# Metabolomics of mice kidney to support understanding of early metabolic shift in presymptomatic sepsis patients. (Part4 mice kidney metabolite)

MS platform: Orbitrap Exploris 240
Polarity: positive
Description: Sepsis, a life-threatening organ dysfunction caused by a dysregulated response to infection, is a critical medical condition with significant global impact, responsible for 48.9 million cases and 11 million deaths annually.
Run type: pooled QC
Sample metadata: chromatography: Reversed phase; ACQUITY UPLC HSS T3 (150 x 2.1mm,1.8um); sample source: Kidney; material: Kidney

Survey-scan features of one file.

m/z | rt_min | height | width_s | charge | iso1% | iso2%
486.254 | 6.03 | 3.1e5 | 3 | - | - | -
324.190 | 6.03 | 3.0e5 | 3 | - | - | -
728.874 | 6.03 | 2.9e5 | 3 | - | - | -
373.245 | 6.04 | 1.8e6 | 3 | 1 | 17 | -
296.158 | 6.04 | 1.1e6 | 3 | - | - | -
581.869 | 6.04 | 4.8e5 | 3 | 2 | 77 | -
553.802 | 6.04 | 4.2e5 | 3 | 2 | 62 | -
434.249 | 6.04 | 4.1e5 | 3 | - | - | -
474.292 | 6.04 | 3.8e5 | 3 | - | - | -
455.741 | 6.04 | 3.5e5 | 3 | - | - | -
636.892 | 6.04 | 3.3e5 | 3 | - | - | -
526.827 | 6.04 | 2.5e5 | 3 | 2 | 77 | -
628.378 | 6.04 | 2.3e5 | 3 | - | - | -
570.697 | 6.05 | 9.3e5 | 3 | 3 | 100 | -
292.133 | 6.05 | 8.2e5 | 3 | - | - | -
257.093 | 6.05 | 6.6e5 | 3 | - | - | -
451.267 | 6.05 | 5.8e5 | 4 | - | - | -
570.348 | 6.05 | 4.3e5 | 3 | - | - | -
104.053 | 6.05 | 4.1e5 | 3 | - | - | -
428.274 | 6.05 | 3.7e5 | 3 | 2 | 64 | -
430.303 | 6.05 | 3.6e5 | 3 | - | - | -
313.186 | 6.05 | 3.4e5 | 4 | - | - | -
260.160 | 6.06 | 1.2e6 | 3 | - | - | -
822.736 | 6.06 | 1.0e6 | 3 | 3 | 141 | -
617.554 | 6.06 | 7.1e5 | 2 | - | - | -
442.757 | 6.06 | 6.5e5 | 3 | 2 | 44 | -
597.763 | 6.06 | 6.1e5 | 3 | - | - | -
453.259 | 6.06 | 4.8e5 | 3 | - | - | -
456.767 | 6.06 | 4.6e5 | 3 | 2 | 56 | -
643.341 | 6.06 | 4.0e5 | 3 | - | - | -
501.340 | 6.06 | 4.0e5 | 3 | - | - | -
479.297 | 6.06 | 3.9e5 | 3 | 2 | 38 | -
687.713 | 6.06 | 3.9e5 | 3 | 3 | 94 | -
306.179 | 6.06 | 3.3e5 | 4 | - | - | -
428.525 | 6.06 | 2.8e5 | 3 | - | - | -
503.288 | 6.06 | 2.4e5 | 4 | - | - | -
819.449 | 6.06 | 2.4e5 | 3 | - | - | -
404.920 | 6.07 | 1.6e6 | 3 | 3 | 73 | -
491.259 | 6.07 | 8.5e5 | 3 | - | - | -
275.100 | 6.07 | 7.6e5 | 3 | - | - | -
244.154 | 6.07 | 7.2e5 | 3 | - | - | -
536.828 | 6.07 | 5.0e5 | 3 | 2 | 53 | -
242.150 | 6.07 | 4.6e5 | 3 | - | - | -
116.071 | 6.07 | 4.3e5 | 19 | - | - | -
612.387 | 6.07 | 4.2e5 | 3 | 3 | 113 | -
592.817 | 6.07 | 3.7e5 | 3 | - | - | -
804.061 | 6.07 | 3.5e5 | 3 | - | - | -
617.304 | 6.07 | 3.2e5 | 3 | 2 | 109 | -
700.065 | 6.07 | 3.1e5 | 3 | 3 | 122 | -
616.693 | 6.07 | 2.7e5 | 3 | - | - | -
282.142 | 6.07 | 2.7e5 | 5 | - | - | -
302.111 | 6.08 | 1.3e6 | 3 | - | - | -
656.391 | 6.08 | 1.3e6 | 3 | 2 | 69 | -
574.831 | 6.08 | 1.2e6 | 4 | 2 | 56 | -
352.187 | 6.08 | 7.2e5 | 3 | - | - | -
605.693 | 6.08 | 6.1e5 | 3 | 3 | 106 | -
263.103 | 6.08 | 6.0e5 | 2 | - | - | -
537.264 | 6.08 | 4.5e5 | 3 | - | - | -
361.209 | 6.08 | 4.5e5 | 3 | - | - | -
515.282 | 6.08 | 4.5e5 | 3 | - | - | -
435.271 | 6.08 | 3.4e5 | 3 | - | - | -
471.256 | 6.08 | 3.3e5 | 3 | - | - | -
575.290 | 6.08 | 2.6e5 | 3 | - | - | -
563.666 | 6.08 | 2.5e5 | 3 | - | - | -
383.190 | 6.08 | 2.3e5 | 4 | - | - | -
300.199 | 6.10 | 1.8e6 | 4 | 2 | 34 | -
386.720 | 6.10 | 1.2e6 | 3 | 2 | 45 | -
609.848 | 6.10 | 9.9e5 | 2 | - | - | -
584.304 | 6.10 | 9.7e5 | 3 | - | - | -
511.250 | 6.10 | 8.3e5 | 3 | 2 | 52 | -
571.286 | 6.10 | 8.1e5 | 3 | 2 | 52 | -
614.342 | 6.10 | 5.4e5 | 3 | 3 | 106 | -
447.738 | 6.10 | 5.4e5 | 3 | 2 | 43 | -
349.697 | 6.10 | 5.4e5 | 4 | 2 | 39 | -
407.266 | 6.10 | 4.6e5 | 3 | - | - | -
449.261 | 6.10 | 3.9e5 | 7 | - | - | -
336.159 | 6.10 | 3.6e5 | 5 | - | - | -
328.160 | 6.10 | 3.4e5 | 3 | - | - | -
772.432 | 6.10 | 2.5e5 | 3 | - | - | -
488.801 | 6.10 | 2.3e5 | 3 | - | - | -
599.391 | 6.11 | 1.6e6 | 3 | 1 | 34 | -
630.863 | 6.11 | 1.3e6 | 3 | 2 | 69 | -
354.200 | 6.11 | 1.2e6 | 3 | - | - | -
213.160 | 6.11 | 1.2e6 | 3 | - | - | -
420.911 | 6.11 | 9.9e5 | 3 | 3 | 79 | -
586.340 | 6.11 | 5.9e5 | 3 | 2 | 85 | -
316.127 | 6.11 | 4.8e5 | 3 | - | - | -
529.346 | 6.11 | 3.9e5 | 3 | - | - | -
314.207 | 6.11 | 3.6e5 | 3 | - | - | -
388.255 | 6.11 | 2.9e5 | 3 | - | - | -
247.165 | 6.12 | 2.0e6 | 3 | - | - | -
253.152 | 6.12 | 1.8e6 | 6 | 1 | 12 | -
359.265 | 6.12 | 1.5e6 | 3 | - | - | -
461.334 | 6.12 | 9.8e5 | 3 | - | - | -
574.329 | 6.12 | 7.6e5 | 3 | - | - | -
261.144 | 6.12 | 6.0e5 | 3 | - | - | -
668.364 | 6.12 | 2.9e5 | 3 | - | - | -
507.245 | 6.12 | 2.9e5 | 5 | - | - | -
113.096 | 6.12 | 2.7e5 | 5 | - | - | -
135.102 | 6.12 | 2.7e5 | 6 | - | - | -
185.165 | 6.12 | 2.6e5 | 5 | - | - | -
433.302 | 6.12 | 2.6e5 | 5 | - | - | -
222.149 | 6.12 | 2.5e5 | 3 | - | - | -
290.171 | 6.13 | 1.6e6 | 5 | - | - | -
502.290 | 6.13 | 1.6e6 | 3 | 2 | 54 | -
223.108 | 6.13 | 1.3e6 | 3 | - | - | -
348.177 | 6.13 | 1.2e6 | 3 | - | - | -
83.049 | 6.13 | 1.2e6 | 3 | - | - | -
393.221 | 6.13 | 9.1e5 | 3 | 2 | 37 | -
601.331 | 6.13 | 8.8e5 | 3 | - | - | -
225.121 | 6.13 | 7.3e5 | 5 | - | - | -
408.235 | 6.13 | 6.8e5 | 3 | - | - | -
158.081 | 6.13 | 6.7e5 | 3 | - | - | -
507.309 | 6.13 | 5.8e5 | 3 | 2 | 42 | -
670.020 | 6.13 | 5.6e5 | 3 | 3 | 131 | -
322.176 | 6.13 | 5.5e5 | 3 | - | - | -
164.074 | 6.13 | 4.9e5 | 3 | - | - | -
458.309 | 6.13 | 4.1e5 | 3 | 1 | 33 | -
570.640 | 6.13 | 3.3e5 | 3 | - | - | -
576.335 | 6.13 | 2.4e5 | 3 | - | - | -
640.839 | 6.14 | 1.2e6 | 3 | 2 | 66 | -
276.134 | 6.14 | 1.2e6 | 3 | 1 | 12 | -
556.831 | 6.14 | 9.2e5 | 3 | 2 | 53 | -
401.251 | 6.14 | 7.6e5 | 3 | - | - | -
414.236 | 6.14 | 7.3e5 | 3 | 3 | 70 | -
132.102 | 6.14 | 6.3e5 | 3 | - | - | -
484.733 | 6.14 | 6.1e5 | 3 | - | - | -
600.857 | 6.14 | 4.1e5 | 3 | - | - | -
285.124 | 6.14 | 3.4e5 | 3 | - | - | -
656.878 | 6.14 | 2.9e5 | 3 | - | - | -
616.367 | 6.14 | 2.7e5 | 3 | - | - | -
494.273 | 6.14 | 2.6e5 | 3 | - | - | -
474.293 | 6.15 | 1.6e6 | 3 | - | - | -
585.292 | 6.15 | 1.4e6 | 3 | 3 | 96 | -
146.060 | 6.15 | 1.1e6 | 3 | - | - | -
314.181 | 6.15 | 1.1e6 | 3 | - | - | -
262.119 | 6.15 | 1.1e6 | 3 | - | - | -
374.169 | 6.15 | 1.0e6 | 3 | - | - | -
677.390 | 6.15 | 1.0e6 | 3 | 3 | 117 | -
190.107 | 6.15 | 9.8e5 | 3 | - | - | -
297.154 | 6.15 | 8.2e5 | 3 | - | - | -
602.334 | 6.15 | 7.5e5 | 3 | 2 | 64 | -
684.784 | 6.15 | 7.4e5 | 3 | 3 | 87 | -
433.243 | 6.15 | 6.9e5 | 3 | 2 | 53 | -
508.275 | 6.15 | 6.7e5 | 3 | - | - | -
172.097 | 6.15 | 6.2e5 | 3 | - | - | -
557.294 | 6.15 | 5.3e5 | 3 | - | - | -
508.544 | 6.15 | 5.2e5 | 3 | - | - | -
212.089 | 6.15 | 4.8e5 | 5 | - | - | -
520.316 | 6.15 | 4.6e5 | 2 | - | - | -
159.092 | 6.15 | 4.0e5 | 3 | - | - | -
563.796 | 6.15 | 3.8e5 | 3 | 2 | 56 | -
245.091 | 6.15 | 3.5e5 | 3 | - | - | -
877.435 | 6.15 | 3.4e5 | 3 | - | - | -
698.731 | 6.15 | 3.3e5 | 3 | 3 | 113 | -
776.870 | 6.15 | 2.5e5 | 3 | - | - | -
478.245 | 6.15 | 2.5e5 | 3 | - | - | -
644.336 | 6.16 | 1.5e6 | 3 | 1 | 35 | -
387.296 | 6.16 | 1.2e6 | 3 | - | - | -
227.079 | 6.16 | 1.2e6 | 3 | - | - | -
417.235 | 6.16 | 8.6e5 | 3 | - | - | -
628.360 | 6.16 | 8.4e5 | 3 | 2 | 69 | -
527.780 | 6.16 | 7.7e5 | 3 | 2 | 99 | -
510.261 | 6.16 | 7.5e5 | 3 | 2 | 54 | -
405.217 | 6.16 | 7.1e5 | 3 | - | - | -
130.086 | 6.16 | 6.2e5 | 3 | - | - | -
400.202 | 6.16 | 5.9e5 | 3 | - | - | -
336.232 | 6.16 | 5.9e5 | 3 | - | - | -
373.245 | 6.16 | 5.3e5 | 5 | - | - | -
483.315 | 6.16 | 5.2e5 | 2 | - | - | -
283.129 | 6.16 | 4.7e5 | 3 | - | - | -
72.081 | 6.16 | 4.1e5 | 3 | - | - | -
241.658 | 6.16 | 4.1e5 | 3 | - | - | -
257.174 | 6.16 | 4.0e5 | 3 | - | - | -
713.841 | 6.16 | 4.0e5 | 3 | - | - | -
331.198 | 6.16 | 4.0e5 | 5 | - | - | -
508.295 | 6.16 | 3.9e5 | 3 | 2 | 64 | -
251.137 | 6.16 | 3.8e5 | 4 | - | - | -
671.350 | 6.16 | 3.7e5 | 3 | - | - | -
305.022 | 6.16 | 3.6e5 | 3 | - | - | -
482.309 | 6.16 | 3.4e5 | 2 | - | - | -
443.754 | 6.16 | 3.2e5 | 3 | - | - | -
199.058 | 6.16 | 3.0e5 | 6 | - | - | -
514.317 | 6.16 | 2.9e5 | 3 | - | - | -
690.889 | 6.16 | 2.8e5 | 2 | - | - | -
419.244 | 6.16 | 2.7e5 | 3 | - | - | -
368.229 | 6.17 | 1.2e6 | 3 | - | - | -
312.153 | 6.17 | 1.0e6 | 3 | - | - | -
269.147 | 6.17 | 1.0e6 | 4 | - | - | -
554.797 | 6.17 | 9.2e5 | 3 | 2 | 59 | -
487.324 | 6.17 | 7.1e5 | 3 | - | - | -
827.407 | 6.17 | 5.8e5 | 3 | 3 | 157 | -
574.617 | 6.17 | 4.6e5 | 3 | - | - | -
613.885 | 6.17 | 4.4e5 | 3 | - | - | -
370.200 | 6.17 | 4.1e5 | 3 | - | - | -
134.081 | 6.17 | 4.0e5 | 5 | - | - | -
415.748 | 6.17 | 3.8e5 | 2 | - | - | -
535.796 | 6.17 | 3.7e5 | 3 | - | - | -
201.123 | 6.17 | 3.4e5 | 5 | - | - | -
563.624 | 6.17 | 3.2e5 | 3 | 3 | 63 | -
575.768 | 6.17 | 3.0e5 | 3 | 2 | 64 | -
336.179 | 6.17 | 3.0e5 | 3 | - | - | -
620.807 | 6.17 | 2.8e5 | 3 | - | - | -
708.411 | 6.17 | 2.5e5 | 3 | - | - | -
475.250 | 6.18 | 9.5e5 | 3 | - | - | -
192.069 | 6.18 | 5.4e5 | 3 | - | - | -
434.257 | 6.18 | 5.2e5 | 3 | - | - | -
144.066 | 6.18 | 4.6e5 | 3 | - | - | -
209.138 | 6.18 | 3.7e5 | 5 | - | - | -
259.105 | 6.20 | 1.4e6 | 3 | - | - | -
382.227 | 6.20 | 1.2e6 | 3 | 2 | 43 | -
117.055 | 6.20 | 1.1e6 | 5 | - | - | -
439.267 | 6.20 | 1.1e6 | 3 | - | - | -
497.233 | 6.20 | 9.8e5 | 3 | - | - | -
410.719 | 6.20 | 8.6e5 | 2 | - | - | -
185.128 | 6.20 | 5.4e5 | 3 | - | - | -
820.437 | 6.20 | 4.3e5 | 3 | 3 | 113 | -
120.081 | 6.20 | 3.7e5 | 3 | - | - | -
374.872 | 6.20 | 3.7e5 | 3 | - | - | -
444.318 | 6.20 | 3.5e5 | 3 | - | - | -
249.123 | 6.20 | 3.5e5 | 3 | - | - | -
329.224 | 6.20 | 3.2e5 | 3 | - | - | -
541.650 | 6.20 | 3.1e5 | 3 | - | - | -
346.180 | 6.20 | 2.6e5 | 3 | - | - | -
432.246 | 6.20 | 2.6e5 | 3 | - | - | -
594.847 | 6.21 | 1.3e6 | 3 | 2 | 65 | -
692.918 | 6.21 | 1.0e6 | 3 | 2 | 85 | -
243.134 | 6.21 | 9.9e5 | 3 | - | - | -
261.144 | 6.21 | 8.0e5 | 3 | - | - | -
379.877 | 6.21 | 6.7e5 | 3 | 3 | 67 | -
326.169 | 6.21 | 6.2e5 | 5 | - | - | -
402.235 | 6.21 | 6.0e5 | 3 | - | - | -
393.727 | 6.21 | 5.9e5 | 3 | - | - | -
735.403 | 6.21 | 4.6e5 | 3 | 2 | 95 | -
294.145 | 6.21 | 3.9e5 | 3 | - | - | -
401.203 | 6.21 | 3.7e5 | 3 | - | - | -
605.838 | 6.21 | 3.4e5 | 3 | - | - | -
704.823 | 6.21 | 3.3e5 | 3 | 2 | 72 | -
490.604 | 6.21 | 2.9e5 | 3 | - | - | -
462.280 | 6.21 | 2.9e5 | 2 | - | - | -
214.107 | 6.21 | 2.5e5 | 5 | - | - | -
599.390 | 6.22 | 2.1e6 | 3 | 1 | 33 | 7
593.345 | 6.22 | 1.6e6 | 3 | 3 | 106 | -
584.377 | 6.22 | 1.2e6 | 3 | - | - | -
265.122 | 6.22 | 1.1e6 | 3 | - | - | -
339.164 | 6.22 | 8.3e5 | 3 | - | - | -
472.325 | 6.22 | 7.8e5 | 3 | - | - | -
472.240 | 6.22 | 7.4e5 | 3 | 1 | 38 | -
317.182 | 6.22 | 6.7e5 | 2 | - | - | -
371.229 | 6.22 | 5.9e5 | 3 | - | - | -
515.580 | 6.22 | 5.1e5 | 3 | - | - | -
580.334 | 6.22 | 4.2e5 | 3 | 2 | 49 | -
445.511 | 6.22 | 4.2e5 | 3 | - | - | -
772.866 | 6.22 | 4.2e5 | 3 | 2 | 87 | -
621.766 | 6.22 | 4.1e5 | 3 | 2 | 50 | -
391.237 | 6.22 | 4.1e5 | 3 | - | - | -
83.049 | 6.22 | 3.5e5 | 4 | - | - | -
371.716 | 6.22 | 3.3e5 | 3 | - | - | -
316.176 | 6.22 | 3.2e5 | 2 | - | - | -
583.641 | 6.22 | 3.0e5 | 3 | 3 | 100 | -
494.223 | 6.22 | 2.9e5 | 3 | - | - | -
509.794 | 6.23 | 1.7e6 | 3 | 2 | 59 | -
233.150 | 6.23 | 1.2e6 | 3 | - | - | -
549.986 | 6.23 | 9.5e5 | 3 | 3 | 83 | -
308.197 | 6.23 | 9.4e5 | 2 | - | - | -
292.692 | 6.23 | 7.8e5 | 3 | - | - | -
389.239 | 6.23 | 7.6e5 | 3 | - | - | -
658.313 | 6.23 | 7.5e5 | 3 | 2 | 78 | -
635.368 | 6.23 | 7.0e5 | 3 | 2 | 84 | -
411.222 | 6.23 | 6.6e5 | 5 | - | - | -
843.476 | 6.23 | 6.2e5 | 3 | 3 | 76 | -
439.212 | 6.23 | 4.9e5 | 3 | 3 | 92 | -
632.859 | 6.23 | 4.7e5 | 3 | - | - | -
456.268 | 6.23 | 4.4e5 | 3 | - | - | -
520.785 | 6.23 | 3.9e5 | 2 | - | - | -
632.608 | 6.23 | 3.9e5 | 3 | - | - | -
328.708 | 6.23 | 3.5e5 | 3 | - | - | -
743.431 | 6.23 | 2.8e5 | 3 | - | - | -
463.764 | 6.23 | 2.6e5 | 3 | 2 | 58 | -
824.475 | 6.23 | 2.6e5 | 3 | - | - | -
335.218 | 6.23 | 2.3e5 | 3 | - | - | -
647.398 | 6.24 | 2.1e6 | 3 | 3 | 107 | -
147.076 | 6.24 | 1.1e6 | 3 | - | - | -
312.153 | 6.24 | 8.4e5 | 3 | - | - | -
288.155 | 6.24 | 7.3e5 | 3 | - | - | -
360.202 | 6.24 | 7.2e5 | 3 | - | - | -
346.137 | 6.24 | 6.9e5 | 3 | - | - | -
415.261 | 6.24 | 6.8e5 | 3 | - | - | -
290.171 | 6.24 | 6.7e5 | 3 | - | - | -
310.137 | 6.24 | 6.0e5 | 3 | - | - | -
607.865 | 6.24 | 5.0e5 | 3 | - | - | -
485.800 | 6.24 | 4.7e5 | 3 | - | - | -
486.050 | 6.24 | 3.6e5 | 3 | - | - | -
576.317 | 6.24 | 3.5e5 | 4 | - | - | -
331.198 | 6.24 | 2.9e5 | 4 | - | - | -
485.771 | 6.24 | 2.6e5 | 3 | - | - | -
353.180 | 6.24 | 2.5e5 | 3 | - | - | -
503.283 | 6.24 | 2.4e5 | 5 | - | - | -
314.208 | 6.25 | 1.4e6 | 3 | - | - | -
324.155 | 6.25 | 1.2e6 | 3 | - | - | -
500.356 | 6.25 | 7.7e5 | 3 | - | - | -
387.297 | 6.25 | 6.5e5 | 3 | - | - | -
576.829 | 6.25 | 4.6e5 | 3 | 2 | 46 | -
602.315 | 6.25 | 3.9e5 | 3 | - | - | -
285.124 | 6.25 | 3.3e5 | 3 | - | - | -
348.213 | 6.25 | 2.7e5 | 4 | - | - | -
343.198 | 6.25 | 2.5e5 | 3 | - | - | -
185.128 | 6.26 | 1.7e6 | 3 | - | - | -
239.137 | 6.26 | 1.6e6 | 3 | - | - | -
604.831 | 6.26 | 1.1e6 | 2 | 2 | 58 | -
413.201 | 6.26 | 9.5e5 | 3 | - | - | -
523.293 | 6.26 | 7.9e5 | 3 | 2 | 63 | -
580.806 | 6.26 | 5.6e5 | 3 | 2 | 58 | -
372.187 | 6.26 | 5.2e5 | 3 | - | - | -
391.219 | 6.26 | 5.1e5 | 3 | - | - | -
692.742 | 6.26 | 4.9e5 | 3 | - | - | -
515.794 | 6.26 | 4.7e5 | 3 | - | - | -
530.294 | 6.26 | 4.7e5 | 3 | - | - | -
681.353 | 6.26 | 4.7e5 | 3 | 2 | 80 | -
317.111 | 6.26 | 3.9e5 | 3 | - | - | -
484.760 | 6.26 | 3.8e5 | 3 | - | - | -
410.201 | 6.26 | 3.6e5 | 3 | - | - | -
579.325 | 6.26 | 3.6e5 | 3 | - | - | -
454.571 | 6.26 | 2.7e5 | 3 | - | - | -
354.200 | 6.26 | 2.5e5 | 3 | - | - | -
366.166 | 6.26 | 2.4e5 | 3 | - | - | -
761.905 | 6.27 | 9.4e5 | 3 | 2 | 72 | -
540.315 | 6.27 | 6.0e5 | 3 | - | - | -
363.243 | 6.27 | 4.4e5 | 3 | - | - | -
282.143 | 6.27 | 4.2e5 | 3 | - | - | -
336.203 | 6.27 | 2.9e5 | 3 | - | - | -
202.107 | 6.27 | 2.7e5 | 3 | - | - | -
281.113 | 6.28 | 1.9e6 | 3 | - | - | -
634.342 | 6.28 | 8.4e5 | 3 | 2 | 77 | -
553.278 | 6.28 | 7.8e5 | 4 | 3 | 99 | -
359.229 | 6.28 | 7.7e5 | 3 | - | - | -
320.164 | 6.28 | 6.4e5 | 3 | - | - | -
423.231 | 6.28 | 5.8e5 | 3 | 3 | 57 | -
520.586 | 6.28 | 4.8e5 | 3 | - | - | -
209.138 | 6.28 | 3.9e5 | 5 | - | - | -
502.324 | 6.28 | 3.8e5 | 3 | - | - | -
381.211 | 6.28 | 2.7e5 | 3 | - | - | -
318.185 | 6.28 | 2.6e5 | 3 | - | - | -
625.003 | 6.29 | 1.3e6 | 3 | 3 | 93 | -
577.292 | 6.29 | 1.2e6 | 3 | 2 | 65 | -
483.620 | 6.29 | 1.1e6 | 3 | 3 | 72 | -
293.150 | 6.29 | 1.0e6 | 3 | - | - | -
329.218 | 6.29 | 6.5e5 | 3 | - | - | -
570.804 | 6.29 | 6.2e5 | 3 | - | - | -
304.187 | 6.29 | 6.1e5 | 3 | - | - | -
316.187 | 6.29 | 6.0e5 | 3 | - | - | -
403.219 | 6.29 | 5.8e5 | 3 | - | - | -
297.143 | 6.29 | 4.9e5 | 4 | - | - | -
362.218 | 6.29 | 4.7e5 | 3 | - | - | -
581.989 | 6.29 | 4.4e5 | 3 | 3 | 110 | -
829.412 | 6.29 | 4.4e5 | 3 | 2 | 76 | -
326.169 | 6.29 | 4.1e5 | 3 | - | - | -
683.366 | 6.29 | 4.0e5 | 3 | - | - | -
451.267 | 6.29 | 3.1e5 | 3 | - | - | -
729.383 | 6.29 | 2.7e5 | 3 | 2 | 85 | -
507.912 | 6.29 | 2.7e5 | 3 | - | - | -
356.224 | 6.29 | 2.4e5 | 3 | - | - | -
560.665 | 6.29 | 2.3e5 | 3 | 3 | 116 | -
358.207 | 6.31 | 1.6e6 | 3 | - | - | -
481.941 | 6.31 | 1.4e6 | 3 | 3 | 109 | -
648.682 | 6.31 | 1.4e6 | 3 | 3 | 117 | -
606.323 | 6.31 | 1.3e6 | 3 | 2 | 70 | -
527.355 | 6.31 | 1.1e6 | 3 | 1 | 28 | -
722.407 | 6.31 | 9.9e5 | 3 | 2 | 80 | -
539.302 | 6.31 | 9.4e5 | 2 | 3 | 68 | -
780.942 | 6.31 | 8.8e5 | 3 | - | - | -
430.266 | 6.31 | 8.6e5 | 3 | - | - | -
509.298 | 6.31 | 7.3e5 | 2 | - | - | -
492.318 | 6.31 | 6.5e5 | 3 | - | - | -
532.292 | 6.31 | 6.3e5 | 3 | 3 | 88 | -
495.756 | 6.31 | 5.5e5 | 3 | - | - | -
332.182 | 6.31 | 3.9e5 | 3 | - | - | -
688.362 | 6.31 | 3.8e5 | 3 | - | - | -
227.175 | 6.31 | 3.5e5 | 5 | - | - | -
371.193 | 6.31 | 3.1e5 | 3 | - | - | -
624.344 | 6.31 | 3.1e5 | 3 | - | - | -
122.096 | 6.31 | 3.0e5 | 4 | - | - | -
354.164 | 6.31 | 2.6e5 | 3 | - | - | -
761.867 | 6.31 | 2.5e5 | 3 | - | - | -
72.081 | 6.32 | 1.8e6 | 3 | - | - | -
441.788 | 6.32 | 1.6e6 | 3 | 2 | 58 | -
554.312 | 6.32 | 1.1e6 | 3 | 3 | 84 | -
743.456 | 6.32 | 1.1e6 | 3 | 3 | 120 | -
324.190 | 6.32 | 1.1e6 | 3 | - | - | -
213.160 | 6.32 | 1.1e6 | 3 | - | - | -
467.562 | 6.32 | 9.6e5 | 3 | 3 | 65 | -
490.910 | 6.32 | 9.2e5 | 3 | 3 | 67 | -
76.039 | 6.32 | 7.5e5 | 3 | - | - | -
160.097 | 6.32 | 7.2e5 | 3 | - | - | -
330.143 | 6.32 | 7.1e5 | 3 | - | - | -
735.862 | 6.32 | 5.8e5 | 3 | - | - | -
700.840 | 6.32 | 5.7e5 | 3 | - | - | -
409.208 | 6.32 | 5.2e5 | 3 | - | - | -
269.126 | 6.32 | 5.0e5 | 3 | - | - | -
505.954 | 6.32 | 3.7e5 | 3 | - | - | -
